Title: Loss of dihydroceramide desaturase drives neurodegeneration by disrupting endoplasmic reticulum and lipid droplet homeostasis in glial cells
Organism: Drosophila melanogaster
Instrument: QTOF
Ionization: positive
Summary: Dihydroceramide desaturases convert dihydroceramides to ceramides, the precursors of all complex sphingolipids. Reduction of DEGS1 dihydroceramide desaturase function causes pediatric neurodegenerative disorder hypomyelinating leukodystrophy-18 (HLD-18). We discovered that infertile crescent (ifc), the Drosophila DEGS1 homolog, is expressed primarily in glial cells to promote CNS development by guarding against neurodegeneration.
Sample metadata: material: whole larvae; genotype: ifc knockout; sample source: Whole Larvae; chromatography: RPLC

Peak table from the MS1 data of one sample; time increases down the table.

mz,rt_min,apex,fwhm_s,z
94.040,4.22,1.6e3,37,-
478.293,4.23,6.2e3,6,1
555.293,4.23,6.0e3,6,1
352.306,4.24,5.7e3,5,1
573.304,4.24,2.4e3,6,1
595.285,4.24,1.4e3,6,1
405.261,4.25,7.4e3,5,1
383.280,4.25,5.2e3,5,1
470.384,4.25,3.9e3,5,1
271.154,4.25,3.2e3,5,-
421.235,4.25,1.7e3,5,1
484.400,4.26,3.7e3,5,1
335.280,4.26,1.7e3,7,-
339.289,4.27,7.0e3,6,1
482.324,4.27,4.8e3,5,1
599.319,4.28,5.1e3,6,1
581.308,4.28,5.0e3,6,1
355.242,4.28,2.9e3,90,-
621.300,4.28,2.5e3,5,1
372.345,4.28,1.4e3,6,-
426.357,4.31,2.1e3,6,1
524.299,4.31,4.8e3,6,1
227.128,4.31,2.9e3,6,-
371.198,4.32,3.2e3,5,1
127.073,4.33,4.2e3,254,-
239.967,4.33,2.2e3,121,-
361.234,4.33,2.0e3,6,1
308.280,4.34,5.3e3,6,1
291.253,4.35,4.1e3,6,1
412.342,4.36,7.1e3,8,-
474.415,4.36,2.0e3,8,-
397.293,4.36,1.7e3,10,-
417.332,4.37,2.1e3,7,-
107.071,4.38,2.6e3,6,-
411.251,4.38,2.4e3,7,1
269.209,4.38,2.0e3,5,1
395.277,4.39,7.1e3,7,1
247.227,4.39,4.2e3,7,-
355.284,4.39,3.3e3,8,-
390.322,4.39,2.5e3,7,1
373.298,4.39,2.2e3,8,-
264.254,4.39,1.6e3,6,-
113.080,4.40,1.4e3,19,-
148.060,4.42,1.8e3,5,-
457.363,4.42,1.5e3,6,-
485.395,4.43,5.7e3,5,1
428.312,4.43,3.2e3,5,1
471.379,4.43,1.8e3,6,1
123.090,4.44,2.0e3,34,-
413.348,4.45,2.9e3,10,1
330.337,4.47,2.7e3,6,-
397.379,4.50,2.6e3,129,-
854.582,4.51,1.6e3,7,1
274.156,4.51,1.5e3,7,-
569.302,4.51,6.7e3,6,-
394.307,4.51,6.1e3,6,1
591.284,4.52,2.4e3,6,1
570.305,4.54,2.0e3,6,1
122.054,4.56,2.2e3,162,-
810.557,4.57,3.3e3,6,1
285.335,4.60,3.3e3,7,-
392.280,4.60,2.4e3,5,1
149.045,4.60,1.9e3,6,-
326.378,4.61,8.1e3,6,1
389.112,4.61,7.1e3,6,1
297.083,4.61,4.2e3,5,-
411.093,4.61,4.0e3,6,1
298.084,4.61,1.5e3,5,-
224.065,4.61,1.4e3,3,-
427.068,4.61,2.6e3,6,-
207.032,4.61,2.5e3,4,-
371.102,4.61,1.9e3,5,-
223.064,4.62,4.1e3,6,-
599.319,4.63,6.9e3,5,1
284.295,4.63,1.9e3,6,-
339.290,4.63,1.4e3,9,-
621.301,4.64,3.2e3,5,1
455.384,4.64,2.0e3,6,1
281.051,4.64,1.4e3,5,-
372.275,4.65,1.4e3,9,-
766.531,4.65,5.7e3,7,1
508.340,4.66,2.4e3,6,1
524.299,4.67,7.4e3,6,1
395.274,4.67,2.9e3,5,1
114.091,4.69,2.2e3,82,-
666.442,4.69,1.9e3,5,-
722.504,4.74,8.4e3,7,1
372.347,4.75,3.0e3,6,1
394.332,4.75,1.6e3,5,-
149.023,4.76,2.3e3,6,-
424.343,4.77,5.0e3,11,1
93.039,4.77,1.4e3,34,-
678.479,4.80,8.6e3,7,1
562.317,4.80,1.5e3,5,1
489.227,4.81,6.7e3,5,1
506.254,4.81,5.6e3,5,1
590.348,4.81,5.4e3,5,1
300.290,4.81,1.6e3,6,-
576.332,4.82,5.0e3,5,1
595.422,4.83,2.0e3,3,1
